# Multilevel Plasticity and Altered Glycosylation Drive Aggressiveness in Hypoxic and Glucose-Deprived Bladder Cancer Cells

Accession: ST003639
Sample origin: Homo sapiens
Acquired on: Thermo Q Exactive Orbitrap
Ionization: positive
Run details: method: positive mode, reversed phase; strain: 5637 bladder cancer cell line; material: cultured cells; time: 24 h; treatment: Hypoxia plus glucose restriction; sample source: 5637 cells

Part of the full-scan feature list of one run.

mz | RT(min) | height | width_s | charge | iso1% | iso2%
136.0392 | 15.38 | 1.8e5 | 20 | - | - | -
1024.6737 | 15.38 | 8.4e4 | 19 | - | - | -
554.5416 | 15.38 | 7.5e4 | 274 | - | - | -
624.5231 | 15.38 | 5.5e4 | 86 | - | - | -
590.5857 | 15.38 | 5.3e4 | 19 | - | - | -
139.0747 | 15.38 | 5.3e4 | 48 | - | - | -
206.1176 | 15.38 | 4.6e4 | 15 | - | - | -
447.3469 | 15.38 | 4.3e4 | 18 | - | - | -
670.4666 | 15.40 | 8.4e4 | 7 | - | - | -
646.5572 | 15.40 | 5.8e4 | 22 | - | - | -
599.5617 | 15.40 | 5.0e4 | 67 | - | - | -
664.4554 | 15.42 | 5.6e4 | 8 | - | - | -
611.5610 | 15.42 | 3.7e4 | 9 | - | - | -
680.4789 | 15.44 | 5.8e4 | 13 | - | - | -
996.7462 | 15.44 | 5.7e4 | 42 | 1 | 79 | -
137.1069 | 15.44 | 5.0e4 | 26 | - | - | -
150.0435 | 15.44 | 4.8e4 | 7 | - | - | -
134.0604 | 15.44 | 4.7e4 | 15 | - | - | -
136.0614 | 15.47 | 1.7e5 | 102 | - | - | -
681.4180 | 15.47 | 8.2e4 | 125 | - | - | -
627.2333 | 15.47 | 6.1e4 | 20 | - | - | -
174.1356 | 15.47 | 4.3e4 | 16 | - | - | -
746.5670 | 15.51 | 3.3e5 | 26 | - | - | -
125.0824 | 15.51 | 2.1e5 | 6 | - | - | -
161.1073 | 15.51 | 1.9e5 | 8 | - | - | -
118.0865 | 15.51 | 1.5e5 | 226 | - | - | -
160.0790 | 15.51 | 1.0e5 | 314 | - | - | -
185.0234 | 15.53 | 3.6e5 | 8 | - | - | -
433.8551 | 15.53 | 2.9e5 | 4 | - | - | -
132.0809 | 15.53 | 2.6e5 | 9 | - | - | -
165.1136 | 15.53 | 2.5e5 | 6 | - | - | -
88.1127 | 15.53 | 2.5e5 | 12 | - | - | -
90.0920 | 15.53 | 2.4e5 | 14 | - | - | -
502.8398 | 15.53 | 1.4e5 | 5 | - | - | -
344.2277 | 15.53 | 1.3e5 | 9 | - | - | -
192.0618 | 15.53 | 1.2e5 | 6 | - | - | -
137.9985 | 15.55 | 3.3e5 | 12 | - | - | -
110.0235 | 15.55 | 3.3e5 | 5 | - | - | -
104.0308 | 15.55 | 3.0e5 | 12 | - | - | -
96.9724 | 15.55 | 2.8e5 | 9 | - | - | -
181.0285 | 15.55 | 2.8e5 | 30 | - | - | -
400.8401 | 15.55 | 2.6e5 | 6 | - | - | -
434.8521 | 15.55 | 2.5e5 | 6 | - | - | -
233.9147 | 15.55 | 2.3e5 | 5 | - | - | -
102.5332 | 15.55 | 2.2e5 | 12 | - | - | -
186.9810 | 15.55 | 2.2e5 | 8 | - | - | -
373.8792 | 15.55 | 2.1e5 | 6 | - | - | -
750.4047 | 15.55 | 2.1e5 | 13 | 1 | 59 | 52
401.8739 | 15.55 | 2.0e5 | 6 | - | - | -
229.8930 | 15.55 | 1.8e5 | 9 | - | - | -
99.0117 | 15.55 | 1.7e5 | 42 | - | - | -
332.8523 | 15.55 | 1.7e5 | 8 | - | - | -
140.9957 | 15.55 | 1.6e5 | 8 | - | - | -
326.9208 | 15.55 | 1.3e5 | 17 | - | - | -
300.2016 | 15.55 | 1.3e5 | 9 | - | - | -
288.9297 | 15.55 | 1.2e5 | 5 | - | - | -
168.9805 | 15.55 | 1.1e5 | 9 | - | - | -
196.0039 | 15.55 | 1.0e5 | 6 | - | - | -
214.0149 | 15.55 | 1.0e5 | 6 | - | - | -
71.9405 | 15.55 | 9.2e4 | 23 | - | - | -
109.0201 | 15.55 | 8.8e4 | 17 | - | - | -
127.0731 | 15.55 | 8.2e4 | 11 | - | - | -
180.0445 | 15.55 | 7.7e4 | 6 | - | - | -
283.1749 | 15.55 | 7.0e4 | 10 | - | - | -
114.9639 | 15.57 | 3.2e5 | 5 | - | - | -
95.0445 | 15.57 | 3.1e5 | 23 | - | - | -
327.9181 | 15.57 | 2.4e5 | 24 | - | - | -
158.9861 | 15.57 | 2.2e5 | 11 | - | - | -
120.5278 | 15.57 | 1.6e5 | 10 | - | - | -
311.9086 | 15.57 | 1.5e5 | 8 | - | - | -
326.8841 | 15.57 | 1.5e5 | 6 | - | - | -
116.0021 | 15.57 | 1.4e5 | 27 | - | - | -
105.4925 | 15.57 | 1.4e5 | 16 | - | - | -
100.0148 | 15.57 | 1.3e5 | 31 | - | - | -
236.9070 | 15.57 | 1.1e5 | 6 | - | - | -
143.0108 | 15.57 | 8.9e4 | 10 | - | - | -
138.0627 | 15.57 | 8.6e4 | 9 | - | - | -
129.0524 | 15.59 | 3.2e5 | 8 | - | - | -
162.9844 | 15.59 | 2.3e5 | 7 | - | - | -
215.1254 | 15.59 | 2.3e5 | 9 | - | - | -
93.5044 | 15.59 | 2.1e5 | 6 | - | - | -
199.1303 | 15.59 | 2.0e5 | 8 | - | - | -
171.9849 | 15.59 | 1.7e5 | 6 | - | - | -
102.5096 | 15.59 | 1.6e5 | 5 | - | - | -
327.8810 | 15.59 | 1.6e5 | 6 | - | - | -
92.5229 | 15.59 | 1.5e5 | 45 | - | - | -
141.0508 | 15.59 | 1.4e5 | 29 | - | - | -
164.9814 | 15.59 | 1.4e5 | 6 | - | - | -
121.0400 | 15.59 | 1.3e5 | 7 | - | - | -
102.0617 | 15.59 | 1.2e5 | 14 | - | - | -
116.0152 | 15.59 | 1.2e5 | 5 | - | - | -
209.9460 | 15.59 | 1.2e5 | 6 | - | - | -
155.0539 | 15.59 | 1.1e5 | 10 | - | - | -
101.9848 | 15.59 | 1.1e5 | 14 | - | - | -
171.0990 | 15.59 | 1.0e5 | 10 | - | - | -
295.9311 | 15.59 | 9.1e4 | 5 | - | - | -
103.0323 | 15.59 | 8.6e4 | 12 | - | - | -
284.9481 | 15.59 | 8.1e4 | 5 | - | - | -
166.0645 | 15.59 | 6.8e4 | 6 | - | - | -
114.0174 | 15.62 | 2.6e5 | 7 | - | - | -
94.5460 | 15.62 | 2.5e5 | 23 | - | - | -
241.0682 | 15.62 | 2.4e5 | 14 | - | - | -
192.9764 | 15.62 | 2.3e5 | 11 | - | - | -
123.9550 | 15.62 | 2.2e5 | 9 | - | - | -
132.5366 | 15.62 | 2.0e5 | 31 | - | - | -
243.9216 | 15.62 | 2.0e5 | 14 | - | - | -
149.9529 | 15.62 | 2.0e5 | 19 | - | - | -
217.0470 | 15.62 | 1.8e5 | 17 | - | - | -
173.9979 | 15.62 | 1.7e5 | 13 | - | - | -
269.9210 | 15.62 | 1.6e5 | 17 | - | - | -
115.0159 | 15.62 | 1.6e5 | 6 | - | - | -
194.9750 | 15.62 | 1.5e5 | 10 | - | - | -
286.8546 | 15.62 | 1.4e5 | 7 | - | - | -
417.8462 | 15.62 | 1.4e5 | 12 | - | - | -
125.9538 | 15.62 | 1.4e5 | 6 | - | - | -
151.9497 | 15.62 | 1.4e5 | 16 | - | - | -
258.8970 | 15.62 | 1.0e5 | 16 | - | - | -
100.5105 | 15.62 | 8.5e4 | 19 | - | - | -
153.9484 | 15.62 | 7.6e4 | 5 | - | - | -
97.5343 | 15.62 | 6.9e4 | 6 | - | - | -
166.9908 | 15.64 | 2.8e5 | 9 | - | - | -
233.9667 | 15.64 | 2.8e5 | 9 | - | - | -
260.9515 | 15.64 | 2.7e5 | 7 | - | - | -
249.9386 | 15.64 | 2.6e5 | 21 | - | - | -
121.9664 | 15.64 | 2.6e5 | 14 | - | - | -
232.9567 | 15.64 | 2.4e5 | 6 | - | - | -
221.9439 | 15.64 | 2.4e5 | 16 | - | - | -
209.9933 | 15.64 | 2.4e5 | 5 | - | - | -
110.5190 | 15.64 | 1.8e5 | 22 | - | - | -
130.4920 | 15.64 | 1.6e5 | 10 | - | - | -
299.9233 | 15.64 | 1.5e5 | 12 | - | - | -
83.5177 | 15.64 | 1.5e5 | 44 | - | - | -
413.2660 | 15.64 | 1.3e5 | 15 | - | - | -
197.0372 | 15.64 | 1.1e5 | 11 | - | - | -
163.9908 | 15.64 | 9.1e4 | 10 | - | - | -
83.0152 | 15.64 | 8.8e4 | 24 | - | - | -
104.0091 | 15.66 | 3.5e5 | 24 | - | - | -
235.9926 | 15.66 | 2.5e5 | 6 | - | - | -
168.9668 | 15.66 | 2.4e5 | 6 | - | - | -
103.9560 | 15.66 | 2.4e5 | 14 | - | - | -
180.0028 | 15.66 | 2.3e5 | 5 | - | - | -
245.0028 | 15.66 | 1.8e5 | 11 | - | - | -
123.9646 | 15.66 | 1.4e5 | 11 | - | - | -
208.9814 | 15.66 | 1.4e5 | 6 | - | - | -
126.9723 | 15.66 | 1.3e5 | 22 | - | - | -
218.9144 | 15.66 | 1.2e5 | 7 | - | - | -
105.9542 | 15.66 | 1.2e5 | 12 | - | - | -
330.8616 | 15.66 | 1.1e5 | 5 | - | - | -
298.9249 | 15.66 | 1.0e5 | 12 | - | - | -
462.1463 | 15.66 | 9.3e4 | 12 | - | - | -
150.5213 | 15.68 | 2.7e5 | 6 | - | - | -
196.0169 | 15.68 | 2.6e5 | 24 | - | - | -
362.8779 | 15.68 | 9.6e4 | 8 | - | - | -
127.9825 | 15.68 | 8.4e4 | 17 | - | - | -
224.9562 | 15.70 | 2.7e5 | 9 | - | - | -
281.9532 | 15.70 | 1.5e5 | 15 | - | - | -
156.0106 | 15.70 | 1.5e5 | 22 | - | - | -
155.9871 | 15.70 | 1.5e5 | 31 | - | - | -
174.9783 | 15.70 | 1.3e5 | 12 | - | - | -
300.9505 | 15.70 | 1.2e5 | 8 | - | - | -
240.0476 | 15.70 | 1.0e5 | 10 | - | - | -
102.0383 | 15.70 | 9.5e4 | 11 | - | - | -
120.0281 | 15.70 | 9.0e4 | 6 | - | - | -
171.0346 | 15.72 | 2.9e5 | 24 | - | - | -
162.9494 | 15.72 | 2.9e5 | 16 | - | - | -
218.9515 | 15.72 | 2.8e5 | 17 | - | - | -
161.0502 | 15.72 | 2.5e5 | 14 | - | - | -
90.0072 | 15.72 | 1.8e5 | 21 | - | - | -
158.0393 | 15.72 | 1.5e5 | 22 | - | - | -
279.9274 | 15.72 | 1.4e5 | 14 | - | - | -
216.9543 | 15.72 | 1.2e5 | 10 | - | - | -
129.0242 | 15.72 | 1.2e5 | 17 | - | - | -
331.8958 | 15.72 | 1.1e5 | 11 | - | - | -
174.0706 | 15.72 | 1.1e5 | 11 | - | - | -
296.9648 | 15.72 | 1.0e5 | 11 | - | - | -
175.0545 | 15.72 | 9.8e4 | 23 | - | - | -
149.0298 | 15.72 | 9.8e4 | 15 | - | - | -
162.0341 | 15.72 | 9.8e4 | 12 | - | - | -
260.9746 | 15.72 | 9.7e4 | 9 | - | - | -
217.9907 | 15.72 | 9.7e4 | 11 | - | - | -
74.5313 | 15.72 | 9.1e4 | 33 | - | - | -
137.0002 | 15.72 | 7.6e4 | 10 | - | - | -
328.9150 | 15.74 | 3.5e5 | 21 | - | - | -
190.9443 | 15.74 | 3.2e5 | 19 | - | - | -
307.9224 | 15.74 | 2.8e5 | 14 | - | - | -
186.4862 | 15.74 | 1.5e5 | 15 | - | - | -
272.9973 | 15.74 | 1.4e5 | 14 | - | - | -
261.9589 | 15.74 | 1.2e5 | 10 | - | - | -
98.5157 | 15.74 | 1.2e5 | 14 | - | - | -
217.9531 | 15.74 | 1.1e5 | 14 | - | - | -
185.0501 | 15.74 | 8.3e4 | 6 | - | - | -
144.0368 | 15.76 | 3.2e5 | 20 | - | - | -
172.0185 | 15.76 | 2.6e5 | 26 | - | - | -
83.0611 | 15.76 | 2.3e5 | 26 | - | - | -
108.0010 | 15.76 | 1.1e5 | 31 | - | - | -
206.9164 | 15.76 | 8.8e4 | 7 | - | - | -
143.0338 | 15.78 | 3.0e5 | 22 | - | - | -
297.9256 | 15.78 | 2.7e5 | 17 | - | - | -
180.0270 | 15.78 | 2.6e5 | 21 | - | - | -
195.9936 | 15.78 | 2.5e5 | 25 | - | - | -
221.0169 | 15.78 | 2.3e5 | 20 | - | - | -
245.9479 | 15.78 | 2.0e5 | 21 | - | - | -
204.0447 | 15.78 | 1.9e5 | 57 | - | - | -
202.1018 | 15.78 | 1.8e5 | 26 | - | - | -
183.9855 | 15.78 | 1.6e5 | 36 | - | - | -
154.9834 | 15.78 | 1.4e5 | 17 | - | - | -
339.1382 | 15.78 | 1.3e5 | 19 | - | - | -
325.9204 | 15.78 | 1.3e5 | 11 | - | - | -
83.0395 | 15.78 | 1.2e5 | 34 | - | - | -
216.0811 | 15.78 | 1.2e5 | 21 | - | - | -
255.0441 | 15.78 | 1.1e5 | 25 | - | - | -
174.0343 | 15.78 | 1.1e5 | 17 | - | - | -
120.0191 | 15.78 | 1.0e5 | 11 | - | - | -
224.0117 | 15.78 | 1.0e5 | 21 | - | - | -
347.8677 | 15.78 | 9.3e4 | 11 | - | - | -
121.0270 | 15.80 | 3.3e5 | 49 | - | - | -
142.9929 | 15.80 | 3.2e5 | 15 | - | - | -
113.9312 | 15.80 | 2.8e5 | 14 | - | - | -
170.9852 | 15.80 | 2.0e5 | 27 | - | - | -
160.0549 | 15.80 | 1.9e5 | 41 | - | - | -
119.9888 | 15.80 | 1.5e5 | 57 | - | - | -
109.9896 | 15.80 | 1.4e5 | 34 | - | - | -
132.0036 | 15.80 | 9.7e4 | 14 | - | - | -
142.9945 | 15.82 | 3.7e5 | 22 | - | - | -
184.0027 | 15.82 | 2.5e5 | 19 | - | - | -
143.0576 | 15.82 | 1.9e5 | 17 | - | - | -
199.0294 | 15.82 | 1.5e5 | 20 | - | - | -
181.9777 | 15.82 | 1.3e5 | 18 | - | - | -
136.0386 | 15.82 | 1.2e5 | 15 | - | - | -
101.9860 | 15.82 | 1.2e5 | 36 | - | - | -
113.9705 | 15.82 | 9.6e4 | 8 | - | - | -
228.1176 | 15.82 | 8.6e4 | 15 | - | - | -
176.0319 | 15.84 | 1.7e5 | 31 | - | - | -
120.0585 | 15.84 | 1.6e5 | 16 | - | - | -
84.0120 | 15.84 | 1.2e5 | 35 | - | - | -
113.9961 | 15.86 | 3.2e5 | 9 | - | - | -
143.0864 | 15.86 | 2.7e5 | 16 | - | - | -
153.0110 | 15.86 | 2.4e5 | 25 | - | - | -
237.0272 | 15.86 | 1.7e5 | 27 | - | - | -
155.0415 | 15.86 | 1.7e5 | 21 | - | - | -
265.9663 | 15.86 | 1.5e5 | 26 | - | - | -
285.8938 | 15.86 | 1.1e5 | 24 | - | - | -
188.4717 | 15.86 | 1.1e5 | 10 | - | - | -
126.0915 | 15.86 | 8.8e4 | 15 | - | - | -
299.9126 | 15.89 | 3.7e5 | 24 | - | - | -
237.9715 | 15.89 | 1.6e5 | 21 | - | - | -
155.0427 | 15.89 | 1.5e5 | 15 | - | - | -
120.0591 | 15.89 | 1.5e5 | 21 | - | - | -
154.9843 | 15.89 | 1.4e5 | 34 | - | - | -
154.9850 | 15.89 | 1.2e5 | 7 | - | - | -
82.0658 | 15.89 | 1.1e5 | 49 | - | - | -
102.0410 | 15.89 | 1.1e5 | 24 | - | - | -
122.0281 | 15.89 | 1.1e5 | 66 | - | - | -
528.4989 | 15.89 | 1.0e5 | 11 | - | - | -
238.4341 | 15.89 | 9.4e4 | 12 | - | - | -
98.5389 | 15.89 | 9.1e4 | 7 | - | - | -
236.9511 | 15.91 | 1.7e5 | 17 | - | - | -
296.9177 | 15.91 | 1.6e5 | 21 | - | - | -
153.9825 | 15.91 | 1.4e5 | 22 | - | - | -
131.0065 | 15.91 | 1.4e5 | 5 | - | - | -
392.8654 | 15.91 | 9.6e4 | 9 | - | - | -
74.0330 | 15.91 | 9.5e4 | 39 | - | - | -
249.2060 | 15.91 | 9.1e4 | 10 | - | - | -
209.9400 | 15.91 | 8.7e4 | 11 | - | - | -
200.0868 | 15.91 | 8.5e4 | 14 | - | - | -
242.0347 | 15.93 | 2.5e5 | 23 | - | - | -
127.9670 | 15.93 | 2.2e5 | 21 | - | - | -
113.9511 | 15.93 | 1.5e5 | 31 | - | - | -
127.0470 | 15.93 | 1.3e5 | 40 | - | - | -
98.4866 | 15.93 | 9.7e4 | 40 | - | - | -
119.0399 | 15.93 | 9.4e4 | 16 | - | - | -
113.9316 | 15.95 | 3.3e5 | 44 | - | - | -
172.9934 | 15.95 | 2.8e5 | 25 | - | - | -
249.9702 | 15.95 | 2.0e5 | 26 | - | - | -
113.9768 | 15.95 | 1.6e5 | 32 | - | - | -
157.0111 | 15.95 | 1.2e5 | 75 | - | - | -
252.9105 | 15.95 | 1.1e5 | 9 | - | - | -
147.9706 | 15.97 | 3.2e5 | 20 | - | - | -
113.9972 | 15.97 | 2.9e5 | 29 | - | - | -
170.4695 | 15.97 | 1.9e5 | 15 | - | - | -
139.9823 | 15.97 | 1.9e5 | 37 | - | - | -
202.9480 | 15.97 | 1.8e5 | 24 | - | - | -
214.0036 | 15.97 | 1.8e5 | 26 | - | - | -
206.4343 | 15.97 | 1.8e5 | 19 | - | - | -
130.9620 | 15.97 | 1.7e5 | 6 | - | - | -
173.0135 | 15.97 | 1.4e5 | 34 | - | - | -
167.9539 | 15.97 | 1.3e5 | 52 | - | - | -
113.9323 | 15.99 | 3.0e5 | 14 | - | - | -
167.9820 | 15.99 | 2.6e5 | 26 | - | - | -
186.0086 | 15.99 | 1.8e5 | 35 | - | - | -
214.4564 | 15.99 | 1.6e5 | 16 | - | - | -
150.9511 | 15.99 | 1.3e5 | 39 | - | - | -
195.9489 | 15.99 | 1.3e5 | 50 | - | - | -
153.9978 | 15.99 | 1.2e5 | 26 | - | - | -
208.9804 | 15.99 | 1.1e5 | 17 | - | - | -
199.0128 | 15.99 | 1.1e5 | 27 | - | - | -
115.9681 | 15.99 | 9.8e4 | 45 | - | - | -
196.0449 | 15.99 | 9.5e4 | 11 | - | - | -
223.0965 | 15.99 | 9.0e4 | 22 | - | - | -
113.9673 | 16.01 | 2.6e5 | 30 | - | - | -
273.8934 | 16.01 | 1.8e5 | 36 | - | - | -
143.0470 | 16.01 | 1.5e5 | 24 | - | - | -
257.0708 | 16.01 | 1.4e5 | 41 | - | - | -
231.0552 | 16.01 | 1.2e5 | 41 | - | - | -
259.0499 | 16.01 | 1.1e5 | 46 | - | - | -
162.9737 | 16.01 | 1.1e5 | 19 | - | - | -
202.0119 | 16.01 | 9.9e4 | 43 | - | - | -
215.0239 | 16.03 | 2.1e5 | 42 | - | - | -
143.0294 | 16.03 | 1.9e5 | 15 | - | - | -
265.9807 | 16.03 | 1.6e5 | 45 | - | - | -
208.4198 | 16.03 | 1.4e5 | 21 | - | - | -
172.0007 | 16.03 | 1.0e5 | 9 | - | - | -
247.8935 | 16.03 | 8.6e4 | 6 | - | - | -
303.8836 | 16.05 | 3.6e5 | 62 | - | - | -
113.9682 | 16.05 | 2.6e5 | 66 | - | - | -
130.9717 | 16.05 | 2.0e5 | 48 | - | - | -
182.0290 | 16.05 | 1.6e5 | 47 | - | - | -
171.9799 | 16.05 | 1.6e5 | 11 | - | - | -
102.0075 | 16.05 | 1.4e5 | 12 | - | - | -
98.5071 | 16.05 | 1.3e5 | 15 | - | - | -
98.5156 | 16.05 | 9.7e4 | 16 | - | - | -
128.9561 | 16.05 | 8.1e4 | 20 | - | - | -
120.0305 | 16.07 | 2.8e5 | 9 | - | - | -
494.8115 | 16.07 | 1.6e5 | 24 | - | - | -
194.9263 | 16.07 | 9.8e4 | 25 | - | - | -
237.9350 | 16.07 | 9.7e4 | 37 | - | - | -
113.9599 | 16.09 | 2.8e5 | 30 | - | - | -
143.0488 | 16.09 | 2.4e5 | 9 | - | - | -
172.0059 | 16.09 | 2.1e5 | 9 | - | - | -
154.9779 | 16.09 | 1.6e5 | 21 | - | - | -
141.9646 | 16.09 | 1.3e5 | 37 | - | - | -
132.9706 | 16.09 | 1.3e5 | 54 | - | - | -
132.9647 | 16.09 | 1.1e5 | 32 | - | - | -
172.9900 | 16.09 | 9.5e4 | 20 | - | - | -
128.9120 | 16.09 | 8.3e4 | 56 | - | - | -
136.0141 | 16.11 | 3.3e5 | 14 | - | - | -
120.0316 | 16.11 | 3.2e5 | 12 | - | - | -
141.9684 | 16.11 | 2.4e5 | 11 | - | - | -
130.9267 | 16.11 | 2.3e5 | 44 | - | - | -
120.0185 | 16.11 | 2.1e5 | 21 | - | - | -
130.9612 | 16.11 | 2.0e5 | 16 | - | - | -
128.9591 | 16.11 | 2.0e5 | 7 | - | - | -
102.0194 | 16.11 | 1.9e5 | 10 | - | - | -
98.5177 | 16.11 | 1.7e5 | 6 | - | - | -
128.9443 | 16.11 | 1.5e5 | 13 | - | - | -
102.0096 | 16.11 | 1.4e5 | 30 | - | - | -
141.9517 | 16.11 | 1.4e5 | 21 | - | - | -
89.5119 | 16.11 | 1.3e5 | 9 | - | - | -
125.9944 | 16.11 | 1.2e5 | 7 | - | - | -
114.0986 | 16.11 | 1.1e5 | 7 | - | - | -
182.9992 | 16.11 | 1.0e5 | 7 | - | - | -
131.9636 | 16.11 | 9.5e4 | 33 | - | - | -
79.0259 | 16.11 | 8.5e4 | 7 | - | - | -
229.0395 | 16.13 | 1.3e5 | 53 | - | - | -
153.0545 | 16.13 | 7.6e4 | 6 | - | - | -
218.0969 | 16.13 | 7.3e4 | 10 | - | - | -
136.0292 | 16.16 | 3.0e5 | 17 | - | - | -
136.0648 | 16.16 | 2.0e5 | 21 | - | - | -
130.9772 | 16.16 | 1.9e5 | 24 | - | - | -
148.9668 | 16.16 | 1.3e5 | 11 | - | - | -
120.0160 | 16.18 | 2.3e5 | 15 | - | - | -
141.9487 | 16.18 | 1.9e5 | 15 | - | - | -
130.9707 | 16.18 | 1.7e5 | 59 | - | - | -
128.9422 | 16.18 | 1.5e5 | 12 | - | - | -
102.9481 | 16.18 | 9.6e4 | 62 | - | - | -
131.0073 | 16.20 | 2.0e5 | 15 | - | - | -
234.9471 | 16.20 | 1.1e5 | 63 | - | - | -
204.0081 | 16.20 | 1.0e5 | 67 | - | - | -
396.0864 | 16.22 | 8.6e4 | 13 | - | - | -
249.2060 | 16.22 | 8.3e4 | 14 | - | - | -
218.0236 | 16.24 | 9.2e4 | 58 | - | - | -
143.1258 | 16.24 | 8.6e4 | 79 | - | - | -
141.9645 | 16.26 | 1.4e5 | 13 | - | - | -
130.9615 | 16.28 | 1.5e5 | 43 | - | - | -
119.0399 | 16.28 | 8.4e4 | 37 | - | - | -
219.1128 | 16.28 | 6.9e4 | 11 | - | - | -
141.1273 | 16.30 | 8.9e4 | 6 | - | - | -
250.0133 | 16.32 | 2.1e5 | 76 | - | - | -
470.8118 | 16.32 | 8.4e4 | 11 | - | - | -
162.9563 | 16.32 | 7.0e4 | 12 | - | - | -
127.0215 | 16.34 | 8.3e4 | 24 | - | - | -
172.1121 | 16.34 | 7.2e4 | 18 | - | - | -
170.1176 | 16.34 | 7.0e4 | 23 | - | - | -
141.9527 | 16.39 | 1.1e5 | 30 | - | - | -
136.0387 | 16.39 | 1.0e5 | 18 | - | - | -
113.9771 | 16.39 | 9.7e4 | 18 | - | - | -
210.9328 | 16.39 | 9.3e4 | 67 | - | - | -
130.9825 | 16.39 | 8.9e4 | 15 | - | - | -
100.9322 | 16.39 | 8.1e4 | 15 | - | - | -
121.0077 | 16.39 | 7.9e4 | 51 | - | - | -
153.9978 | 16.39 | 7.2e4 | 9 | - | - | -
119.0287 | 16.41 | 1.1e5 | 70 | - | - | -
126.9723 | 16.41 | 7.5e4 | 21 | - | - | -
190.9874 | 16.43 | 7.6e4 | 30 | - | - | -
183.9855 | 16.43 | 7.4e4 | 23 | - | - | -
142.0349 | 16.43 | 7.3e4 | 14 | - | - | -
100.0843 | 16.45 | 6.8e4 | 8 | - | - | -
107.0707 | 16.47 | 8.1e4 | 80 | - | - | -
106.0084 | 16.47 | 7.8e4 | 38 | - | - | -
132.0035 | 16.47 | 7.1e4 | 27 | - | - | -
